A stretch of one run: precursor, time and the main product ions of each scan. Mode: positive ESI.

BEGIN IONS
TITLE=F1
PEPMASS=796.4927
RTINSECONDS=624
170.848 7
259.123 6
299.209 6
501.796 6
629.428 6
738.455 29
739.453 12
741.543 6
742.545 7
766.482 8
768.403 7
768.499 6
768.547 7
796.501 100
END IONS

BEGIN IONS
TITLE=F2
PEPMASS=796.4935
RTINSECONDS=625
123.076 4
169.118 4
280.213 3
397.167 3
736.529 4
738.458 7
739.459 4
742.536 4
764.467 4
765.477 3
766.490 7
767.488 5
793.547 4
796.498 100
END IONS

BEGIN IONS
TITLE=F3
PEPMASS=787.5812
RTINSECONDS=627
59.011 8
137.096 11
173.094 8
180.085 16
195.134 9
225.162 11
232.111 13
236.112 13
313.275 8
395.287 10
518.304 13
550.338 9
614.388 9
787.589 100
END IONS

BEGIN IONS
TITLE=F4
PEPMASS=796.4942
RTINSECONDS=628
137.097 1
184.075 1
273.180 1
616.387 1
737.517 1
738.528 1
754.902 1
764.469 1
765.489 1
766.486 6
767.489 2
768.490 1
796.501 100
END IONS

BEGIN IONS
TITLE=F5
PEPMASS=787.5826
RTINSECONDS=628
116.061 5
144.044 5
147.116 5
169.120 5
180.085 6
206.099 6
210.090 6
258.131 7
262.125 5
550.335 8
582.360 8
614.399 7
647.417 5
787.590 100
END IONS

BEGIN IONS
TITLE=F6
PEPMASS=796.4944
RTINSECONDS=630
737.518 1
764.465 1
765.477 1
766.489 4
767.491 2
768.486 1
796.501 100
END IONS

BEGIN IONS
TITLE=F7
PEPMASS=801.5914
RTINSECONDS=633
210.093 4
230.123 4
240.097 4
438.308 4
560.391 3
767.484 3
769.590 3
770.578 7
797.508 28
798.504 27
799.499 17
799.588 100
799.756 3
801.596 17
END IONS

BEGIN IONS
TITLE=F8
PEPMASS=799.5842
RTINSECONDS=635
184.075 15
267.162 7
305.213 5
317.226 6
321.132 7
375.192 6
400.226 8
454.233 6
578.887 7
586.460 6
769.572 26
796.501 41
797.502 26
799.589 100
END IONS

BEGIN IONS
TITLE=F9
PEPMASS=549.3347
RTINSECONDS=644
151.074 14
154.099 8
161.092 11
173.138 13
185.080 12
186.083 10
197.085 7
205.084 14
210.076 7
251.090 10
327.109 9
437.209 14
546.479 9
549.339 100
END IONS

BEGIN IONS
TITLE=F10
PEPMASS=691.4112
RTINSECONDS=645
105.986 5
306.173 5
391.185 3
687.465 7
688.480 7
689.513 10
691.417 100
END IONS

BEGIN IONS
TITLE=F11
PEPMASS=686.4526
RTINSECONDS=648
163.115 24
194.129 21
219.175 66
279.121 100
280.124 21
335.183 44
415.167 21
416.173 21
445.184 69
501.265 34
557.309 19
683.262 21
683.969 25
686.452 83
END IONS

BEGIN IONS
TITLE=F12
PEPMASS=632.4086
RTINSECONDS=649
187.074 47
191.074 19
205.087 29
233.083 37
251.091 100
269.101 32
280.171 19
325.162 27
463.232 18
515.328 18
553.379 18
575.353 25
630.390 23
632.410 41
END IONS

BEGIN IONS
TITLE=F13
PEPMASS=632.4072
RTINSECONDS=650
177.090 31
187.078 33
205.087 52
209.082 42
233.081 62
251.093 100
252.093 25
269.101 37
325.162 28
403.207 31
575.350 41
630.401 28
630.485 27
632.409 84
END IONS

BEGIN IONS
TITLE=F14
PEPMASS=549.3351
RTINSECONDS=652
133.064 8
139.076 5
161.058 17
167.067 5
179.070 8
185.079 11
189.054 6
207.064 11
225.075 18
226.081 7
377.190 12
437.217 5
489.319 14
549.339 100
END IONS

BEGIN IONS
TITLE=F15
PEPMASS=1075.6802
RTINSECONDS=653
164.923 6
437.206 4
441.373 5
491.335 4
546.372 5
547.382 9
549.338 100
550.343 26
551.353 34
552.352 7
553.353 4
632.414 3
636.366 5
END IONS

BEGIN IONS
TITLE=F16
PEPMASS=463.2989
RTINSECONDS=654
351.178 8
461.360 7
463.301 100
END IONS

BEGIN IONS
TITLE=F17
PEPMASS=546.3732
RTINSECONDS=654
151.075 31
161.060 54
179.069 39
183.063 39
185.082 43
189.054 32
207.064 100
225.077 74
281.136 34
355.207 32
437.217 29
489.309 41
544.361 93
546.374 100
END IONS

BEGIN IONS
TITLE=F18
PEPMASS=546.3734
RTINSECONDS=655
139.078 21
161.062 28
165.057 17
167.070 30
185.081 26
207.065 35
225.076 28
245.104 21
377.189 20
467.321 20
467.348 19
489.316 17
544.356 38
546.372 100
END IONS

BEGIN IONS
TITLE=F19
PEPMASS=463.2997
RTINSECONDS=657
177.112 2
259.170 2
269.106 2
351.176 2
352.183 2
407.250 1
463.302 100
END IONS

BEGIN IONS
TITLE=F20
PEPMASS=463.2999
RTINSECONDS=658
93.064 1
113.057 1
244.964 1
272.221 1
277.106 1
311.296 1
351.175 5
352.190 1
463.303 100
END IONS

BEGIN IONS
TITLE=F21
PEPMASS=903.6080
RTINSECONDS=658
149.048 3
189.127 2
351.175 5
352.180 3
463.303 100
464.308 33
465.314 11
466.318 3
544.377 2
546.380 3
623.282 2
625.292 3
899.533 3
901.528 3
END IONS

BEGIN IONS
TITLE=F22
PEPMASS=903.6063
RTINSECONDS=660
239.100 4
351.174 3
463.185 4
463.302 100
463.356 3
464.307 28
465.315 16
466.322 3
590.252 3
624.272 3
901.559 3
END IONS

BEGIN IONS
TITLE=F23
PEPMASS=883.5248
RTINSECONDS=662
441.241 9
515.905 7
535.231 8
549.264 10
575.542 7
591.269 8
604.412 8
607.284 8
608.263 11
609.262 6
610.276 8
879.598 11
881.592 11
883.534 100
END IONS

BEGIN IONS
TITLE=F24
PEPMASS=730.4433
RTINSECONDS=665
254.151 19
300.156 17
306.172 24
318.170 12
324.176 13
328.150 14
346.167 57
498.284 17
560.321 14
610.406 20
670.424 15
671.445 21
672.442 14
730.449 100
END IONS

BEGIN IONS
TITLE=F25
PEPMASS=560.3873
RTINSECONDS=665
133.067 12
151.074 14
178.093 6
179.069 17
197.083 11
219.130 7
239.092 12
339.104 7
369.234 7
391.208 7
410.109 7
503.331 14
558.372 17
560.391 100
END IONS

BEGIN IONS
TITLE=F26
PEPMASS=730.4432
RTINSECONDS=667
261.167 9
282.148 9
300.157 12
306.169 10
318.174 9
346.165 19
347.168 8
498.283 7
558.302 10
610.406 9
611.423 9
670.427 15
672.443 8
730.451 100
END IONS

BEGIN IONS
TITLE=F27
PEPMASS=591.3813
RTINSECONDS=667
159.081 6
279.078 3
353.164 3
367.132 12
461.238 3
479.259 12
480.269 5
517.229 5
588.505 5
589.381 6
591.388 100
END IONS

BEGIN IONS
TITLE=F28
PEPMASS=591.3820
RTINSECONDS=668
349.126 3
367.139 6
368.152 2
405.182 4
479.266 12
588.419 3
589.374 8
589.427 7
591.386 100
END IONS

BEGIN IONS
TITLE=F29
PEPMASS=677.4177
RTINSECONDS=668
279.085 7
323.120 8
393.150 9
449.222 8
453.152 8
505.278 25
506.281 11
562.336 8
565.299 14
617.400 13
618.409 11
674.465 12
675.466 12
677.424 100
END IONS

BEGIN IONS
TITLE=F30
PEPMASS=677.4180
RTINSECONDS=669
187.072 6
189.086 6
234.083 7
279.088 7
379.164 5
393.148 10
477.321 8
505.279 24
562.345 5
565.300 9
577.567 5
617.404 20
618.406 9
677.423 100
END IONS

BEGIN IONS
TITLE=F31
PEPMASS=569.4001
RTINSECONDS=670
161.061 27
163.075 40
181.049 57
181.087 22
207.066 18
209.078 15
235.062 19
253.072 100
271.080 15
283.116 16
309.130 16
310.134 15
326.305 14
327.142 29
END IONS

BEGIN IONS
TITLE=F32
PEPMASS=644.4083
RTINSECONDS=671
228.142 9
234.150 8
256.132 10
262.144 10
274.145 9
280.154 26
320.152 8
472.265 15
473.270 11
477.321 12
584.397 13
586.404 14
641.448 9
644.411 100
END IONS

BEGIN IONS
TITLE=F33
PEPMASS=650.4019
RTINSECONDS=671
120.089 13
161.094 15
205.087 29
223.096 83
224.100 16
234.151 23
235.155 15
265.108 17
353.156 15
477.236 15
646.425 20
647.426 66
648.438 22
650.405 100
END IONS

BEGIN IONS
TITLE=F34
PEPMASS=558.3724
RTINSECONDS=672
179.072 4
181.119 5
197.082 4
236.127 11
305.172 4
336.139 7
372.180 5
388.243 5
390.188 5
446.249 15
447.250 4
448.266 7
449.268 4
558.376 100
END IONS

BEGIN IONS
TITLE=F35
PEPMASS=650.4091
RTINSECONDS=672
133.098 17
189.091 12
205.085 39
223.096 100
224.099 22
233.082 18
244.141 12
284.150 30
353.154 13
363.160 13
396.273 15
647.433 57
648.430 28
650.414 55
END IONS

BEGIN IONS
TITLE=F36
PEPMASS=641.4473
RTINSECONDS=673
223.093 32
256.132 32
260.128 53
278.141 49
280.151 49
303.215 37
320.146 61
472.262 48
477.322 100
478.322 59
532.283 34
584.385 39
639.435 81
641.452 51
END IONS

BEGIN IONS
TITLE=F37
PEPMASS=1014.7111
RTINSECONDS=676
197.081 4
448.270 4
477.317 35
478.320 13
500.373 6
501.375 4
558.375 47
559.379 21
560.392 100
561.396 44
562.401 6
563.357 37
564.357 12
565.361 5
END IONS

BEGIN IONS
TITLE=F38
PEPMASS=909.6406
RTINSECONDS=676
171.063 5
432.202 6
435.244 6
455.308 7
477.316 14
478.320 15
558.385 8
581.210 5
592.386 11
907.601 8
907.740 6
909.645 100
END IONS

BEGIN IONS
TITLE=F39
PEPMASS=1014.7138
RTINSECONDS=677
448.270 3
477.317 19
478.323 5
479.324 2
498.351 3
500.371 6
558.374 27
559.380 10
560.392 100
561.396 44
562.394 7
563.353 14
564.360 9
565.367 3
END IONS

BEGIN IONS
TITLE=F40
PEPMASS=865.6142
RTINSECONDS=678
153.053 12
171.063 12
411.340 17
422.138 7
477.318 96
478.323 20
479.330 8
558.423 6
560.403 7
592.273 12
861.664 8
863.495 6
863.560 6
865.621 100
END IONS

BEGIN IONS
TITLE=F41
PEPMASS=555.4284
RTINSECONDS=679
171.067 22
190.124 47
208.133 45
216.102 21
218.116 25
234.113 22
236.128 100
254.138 54
255.143 38
283.186 21
303.150 24
388.241 24
391.284 21
448.271 31
END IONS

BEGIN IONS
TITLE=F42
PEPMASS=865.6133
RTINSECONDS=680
153.052 12
417.303 11
472.366 14
474.356 39
474.402 9
475.359 18
476.360 10
477.317 100
478.323 45
479.320 15
560.385 14
592.266 9
593.277 9
865.619 94
END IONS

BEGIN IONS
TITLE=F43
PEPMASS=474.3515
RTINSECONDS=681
125.060 3
135.044 2
153.055 8
155.088 2
162.129 2
171.064 8
173.070 3
232.096 3
251.107 2
252.118 2
283.190 3
362.232 2
365.193 3
474.356 100
END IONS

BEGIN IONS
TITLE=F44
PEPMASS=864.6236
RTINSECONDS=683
153.056 2
171.064 2
360.213 2
362.228 6
365.193 2
413.265 8
472.339 8
473.342 2
474.357 100
475.358 40
476.361 4
477.319 39
478.320 9
479.330 4
END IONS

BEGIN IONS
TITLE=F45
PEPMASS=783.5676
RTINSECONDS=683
190.028 2
221.155 2
273.977 2
301.140 9
302.139 2
391.283 20
392.285 6
393.299 100
394.301 19
395.302 6
413.266 78
414.271 28
415.272 3
431.278 2
END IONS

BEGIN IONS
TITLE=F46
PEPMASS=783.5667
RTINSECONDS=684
171.008 2
189.014 6
279.157 2
301.140 10
302.146 4
391.282 72
392.284 17
393.296 61
394.300 12
395.304 3
413.267 100
414.268 24
415.275 7
779.579 2
END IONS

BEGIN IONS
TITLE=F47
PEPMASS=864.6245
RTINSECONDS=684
301.141 2
362.227 6
365.193 3
413.268 9
417.290 2
472.338 7
473.346 3
474.242 2
474.356 100
475.360 36
476.361 8
477.319 40
478.322 12
479.336 2
END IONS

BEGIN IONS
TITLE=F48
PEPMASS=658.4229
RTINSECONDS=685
228.138 6
246.149 8
247.131 6
256.133 7
265.143 5
274.143 17
292.154 13
353.212 5
426.262 6
486.277 14
546.304 7
598.398 8
599.419 5
658.427 100
END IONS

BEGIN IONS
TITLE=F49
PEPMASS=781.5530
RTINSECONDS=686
189.017 1
279.156 3
301.142 9
302.143 1
391.283 82
392.286 17
393.288 3
413.267 100
414.270 25
415.272 4
END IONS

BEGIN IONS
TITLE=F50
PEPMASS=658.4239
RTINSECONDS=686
219.137 4
228.140 6
246.149 12
256.130 4
257.140 4
274.145 8
292.155 13
374.157 5
426.261 5
486.281 9
538.385 6
546.298 5
598.409 7
658.429 100
END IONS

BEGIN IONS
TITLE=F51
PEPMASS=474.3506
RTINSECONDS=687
97.031 50
125.059 28
171.067 60
259.094 35
283.187 30
365.198 38
391.290 51
471.341 19
472.335 27
474.351 100
END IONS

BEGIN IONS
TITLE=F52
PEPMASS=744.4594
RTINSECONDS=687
228.179 8
255.142 8
272.161 11
280.190 9
300.157 10
318.172 20
379.223 16
380.223 7
572.326 11
625.451 9
684.442 13
685.474 23
686.471 9
744.465 100
END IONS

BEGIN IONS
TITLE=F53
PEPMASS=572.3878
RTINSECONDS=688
175.110 5
202.122 16
220.132 5
248.127 16
249.130 4
266.139 12
288.120 12
348.142 6
400.244 21
401.247 4
460.268 11
512.370 5
513.372 5
572.393 100
END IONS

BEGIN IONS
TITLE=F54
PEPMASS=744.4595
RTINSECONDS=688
254.152 15
300.156 10
318.172 12
336.180 19
379.220 19
491.349 9
572.321 13
624.427 15
663.491 14
684.448 15
685.477 12
686.475 15
741.484 10
744.465 100
END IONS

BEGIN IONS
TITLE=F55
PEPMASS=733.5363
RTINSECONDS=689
100.076 7
192.978 7
253.068 9
292.155 7
293.256 7
305.148 8
352.170 9
383.202 8
391.275 11
495.331 9
729.535 8
730.502 7
731.488 18
733.544 100
END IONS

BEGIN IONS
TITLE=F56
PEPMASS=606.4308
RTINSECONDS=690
190.125 13
217.124 22
235.132 9
258.148 16
259.148 8
276.157 22
322.165 13
336.180 10
337.185 10
364.175 12
378.264 12
434.290 15
603.400 10
606.435 100
END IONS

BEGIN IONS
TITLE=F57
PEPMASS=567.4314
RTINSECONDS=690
157.102 14
174.129 15
175.112 27
202.122 48
203.125 15
220.132 21
230.117 17
248.128 84
266.139 100
267.141 14
288.119 19
378.262 38
400.243 37
460.266 34
END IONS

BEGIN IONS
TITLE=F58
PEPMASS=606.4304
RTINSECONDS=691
174.086 6
189.128 13
202.122 7
217.122 14
258.147 12
263.129 9
266.139 6
276.158 21
322.167 14
323.171 7
336.181 16
337.176 7
434.288 17
606.434 100
END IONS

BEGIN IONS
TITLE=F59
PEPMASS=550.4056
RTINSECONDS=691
174.126 7
175.111 17
202.121 42
203.123 10
220.133 19
221.119 10
230.117 8
243.135 7
248.128 100
249.130 12
266.138 87
267.141 18
378.264 30
379.268 7
END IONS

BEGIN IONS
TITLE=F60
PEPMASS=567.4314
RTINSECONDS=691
147.117 12
174.129 13
175.113 15
202.122 49
220.132 23
248.128 81
249.131 18
266.138 100
326.301 11
348.140 10
378.262 32
400.249 22
460.262 11
512.365 16
END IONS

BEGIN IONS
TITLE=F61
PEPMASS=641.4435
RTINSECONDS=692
205.170 9
271.177 12
281.133 9
317.186 10
365.180 9
388.246 13
391.277 9
395.204 11
477.315 41
478.324 19
478.382 12
486.358 8
572.388 18
641.450 100
END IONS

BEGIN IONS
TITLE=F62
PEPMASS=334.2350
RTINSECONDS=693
109.101 18
114.090 19
128.105 24
142.119 16
149.128 16
151.151 16
156.134 19
209.189 20
212.198 19
226.214 39
251.235 32
303.304 79
321.316 100
332.326 30
END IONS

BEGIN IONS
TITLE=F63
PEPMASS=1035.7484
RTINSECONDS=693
137.096 1
248.126 2
266.139 2
460.265 2
486.355 3
487.356 2
512.370 3
513.374 2
572.393 100
573.396 40
574.403 11
575.422 2
576.450 2
577.367 2
END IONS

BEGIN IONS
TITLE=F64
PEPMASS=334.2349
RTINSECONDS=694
52.013 14
111.086 14
111.114 18
128.113 22
135.115 22
167.142 15
170.154 15
195.173 12
226.215 17
268.261 12
282.282 29
303.302 85
321.315 100
332.328 57
END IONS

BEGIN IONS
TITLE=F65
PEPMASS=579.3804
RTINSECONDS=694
118.121 7
232.140 6
374.079 5
467.262 17
548.811 8
550.288 7
576.432 8
577.287 6
577.370 32
579.387 100
END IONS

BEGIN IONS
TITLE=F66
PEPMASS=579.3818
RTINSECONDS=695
131.077 6
229.122 8
274.143 5
291.355 5
465.247 11
467.266 16
468.261 6
503.249 5
576.386 6
576.436 11
577.271 14
577.306 10
577.369 49
579.388 100
END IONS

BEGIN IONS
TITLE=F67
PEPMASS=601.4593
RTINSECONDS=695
217.121 3
258.146 8
276.160 9
279.135 4
296.151 5
321.243 4
322.171 5
336.173 4
427.434 6
434.296 9
598.464 7
599.357 7
599.413 49
601.462 100
END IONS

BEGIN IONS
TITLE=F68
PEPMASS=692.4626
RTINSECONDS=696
284.146 14
308.164 10
390.267 9
450.290 12
491.324 10
580.356 9
632.458 16
633.449 10
689.387 9
689.503 17
689.549 9
690.468 15
690.508 11
692.468 100
END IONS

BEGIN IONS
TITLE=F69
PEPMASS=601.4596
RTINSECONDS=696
168.140 3
182.169 3
185.085 3
188.024 4
190.124 4
235.131 7
258.146 7
270.211 3
276.157 9
322.165 7
336.184 5
364.183 4
599.410 11
601.465 100
END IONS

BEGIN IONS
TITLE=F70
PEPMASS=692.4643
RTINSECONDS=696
228.082 7
284.150 8
397.275 7
414.277 7
450.292 8
498.344 11
520.336 12
521.327 7
540.481 7
632.459 30
633.449 10
689.507 21
690.522 11
692.471 100
END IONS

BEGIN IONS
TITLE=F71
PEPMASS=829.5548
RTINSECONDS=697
209.097 9
291.902 9
348.142 10
522.267 10
533.256 100
534.262 26
535.255 10
550.261 29
551.263 26
552.280 17
579.385 10
772.522 12
812.546 12
829.562 79
END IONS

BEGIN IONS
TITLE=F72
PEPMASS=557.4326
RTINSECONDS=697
82.015 4
149.065 4
193.048 5
209.125 4
221.045 4
223.053 6
237.116 18
238.114 5
255.121 4
295.116 3
297.136 12
509.394 5
555.388 43
557.440 100
END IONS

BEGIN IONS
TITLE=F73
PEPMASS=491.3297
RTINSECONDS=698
203.149 5
267.083 7
379.210 28
380.217 5
391.288 7
489.344 3
491.334 100
END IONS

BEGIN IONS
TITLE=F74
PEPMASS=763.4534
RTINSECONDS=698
184.074 16
237.110 14
265.105 13
283.118 20
287.091 15
293.171 14
305.101 17
323.114 16
759.578 34
760.493 30
760.576 35
761.499 15
761.590 32
763.456 100
END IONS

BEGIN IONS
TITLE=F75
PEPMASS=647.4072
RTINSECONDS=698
180.113 7
235.130 24
237.136 8
262.246 7
263.127 9
281.137 20
305.178 8
475.267 10
587.396 7
628.601 8
629.613 6
645.448 7
645.493 27
647.415 100
END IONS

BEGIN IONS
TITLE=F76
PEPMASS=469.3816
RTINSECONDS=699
121.060 5
123.079 8
149.064 5
167.069 5
185.078 4
195.064 8
213.077 11
227.093 6
467.308 7
469.385 100
END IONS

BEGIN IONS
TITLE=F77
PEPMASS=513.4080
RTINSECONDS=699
145.155 1
332.275 2
413.268 1
468.765 2
496.382 1
510.843 2
511.361 15
511.457 1
513.413 100
END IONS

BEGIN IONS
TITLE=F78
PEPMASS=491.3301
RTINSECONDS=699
198.227 6
311.287 5
379.206 9
380.222 7
488.371 6
489.363 4
491.334 100
END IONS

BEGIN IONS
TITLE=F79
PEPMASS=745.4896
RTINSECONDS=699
277.150 9
295.166 21
300.161 12
399.198 9
407.287 8
491.347 8
529.353 12
551.369 12
603.465 9
664.511 9
685.474 16
743.503 12
743.566 11
745.495 100
END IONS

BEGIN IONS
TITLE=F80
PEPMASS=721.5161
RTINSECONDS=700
155.068 6
249.160 4
277.160 7
383.220 4
509.312 5
551.367 4
552.347 3
589.377 3
607.318 4
663.493 6
690.962 5
718.453 7
719.474 13
721.516 100
END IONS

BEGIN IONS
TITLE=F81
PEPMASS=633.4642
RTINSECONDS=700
203.172 7
223.143 15
269.148 14
353.209 8
363.263 14
381.275 15
409.178 8
423.288 23
465.336 8
577.457 40
630.418 9
631.395 8
631.439 16
633.470 100
END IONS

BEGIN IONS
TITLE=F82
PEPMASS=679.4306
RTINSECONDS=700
189.090 7
207.102 12
237.080 7
261.076 8
279.086 14
297.099 6
477.314 6
505.274 10
507.294 6
617.397 10
637.483 7
677.423 100
677.494 59
679.438 27
END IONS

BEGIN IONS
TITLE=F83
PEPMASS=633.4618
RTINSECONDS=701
223.144 11
234.112 7
251.140 8
269.148 11
353.215 10
381.275 17
423.284 17
465.328 8
520.284 8
561.282 8
577.458 19
578.468 12
631.442 9
633.469 100
END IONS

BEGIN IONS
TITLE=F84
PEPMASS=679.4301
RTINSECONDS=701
189.092 8
193.096 9
207.101 11
235.096 8
237.075 6
239.090 10
251.089 6
279.087 11
289.148 6
297.094 11
617.401 12
677.423 100
677.494 64
679.435 36
END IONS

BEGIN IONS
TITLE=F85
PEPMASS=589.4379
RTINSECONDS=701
109.102 7
142.063 7
179.111 6
193.053 10
207.101 8
303.208 7
304.153 7
308.118 7
337.168 6
407.218 12
463.289 11
586.394 6
587.401 15
589.442 100
END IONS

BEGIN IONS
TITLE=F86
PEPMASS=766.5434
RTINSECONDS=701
123.116 16
138.102 16
237.102 30
259.090 30
265.101 31
283.112 31
435.178 16
664.502 25
665.823 15
703.429 19
705.460 15
763.452 54
764.466 26
766.553 100
END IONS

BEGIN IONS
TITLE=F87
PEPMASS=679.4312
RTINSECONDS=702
187.070 7
233.082 8
235.093 9
239.094 8
251.091 7
279.084 19
477.317 9
505.281 8
561.340 6
617.398 13
618.402 9
677.422 100
677.493 68
679.434 39
END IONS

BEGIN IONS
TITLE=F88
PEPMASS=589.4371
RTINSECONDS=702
129.051 8
171.079 8
173.130 11
189.091 11
193.048 10
211.058 13
268.144 8
367.133 11
397.255 8
479.263 12
480.267 9
587.407 15
587.520 8
589.443 100
END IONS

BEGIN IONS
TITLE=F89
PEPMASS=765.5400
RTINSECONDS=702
201.082 13
210.996 8
263.089 9
265.105 13
283.116 17
287.089 10
388.244 8
705.469 8
761.499 9
761.579 14
762.491 14
763.456 39
763.583 8
765.545 100
END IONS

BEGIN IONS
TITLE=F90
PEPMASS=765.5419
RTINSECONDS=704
106.074 8
191.107 9
203.059 6
221.084 6
221.116 8
263.091 13
265.099 10
283.118 10
305.107 8
339.181 11
649.395 7
761.513 10
763.461 41
765.548 100
END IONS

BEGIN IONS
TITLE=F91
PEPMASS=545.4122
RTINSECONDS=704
174.127 4
231.113 5
319.155 5
485.254 7
543.393 7
543.477 6
545.417 100
END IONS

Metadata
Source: Cyanobacteria
Acquired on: maXis
Preparation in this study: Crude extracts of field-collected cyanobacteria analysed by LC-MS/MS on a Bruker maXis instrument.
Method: maXis LC-MS/MS
Material: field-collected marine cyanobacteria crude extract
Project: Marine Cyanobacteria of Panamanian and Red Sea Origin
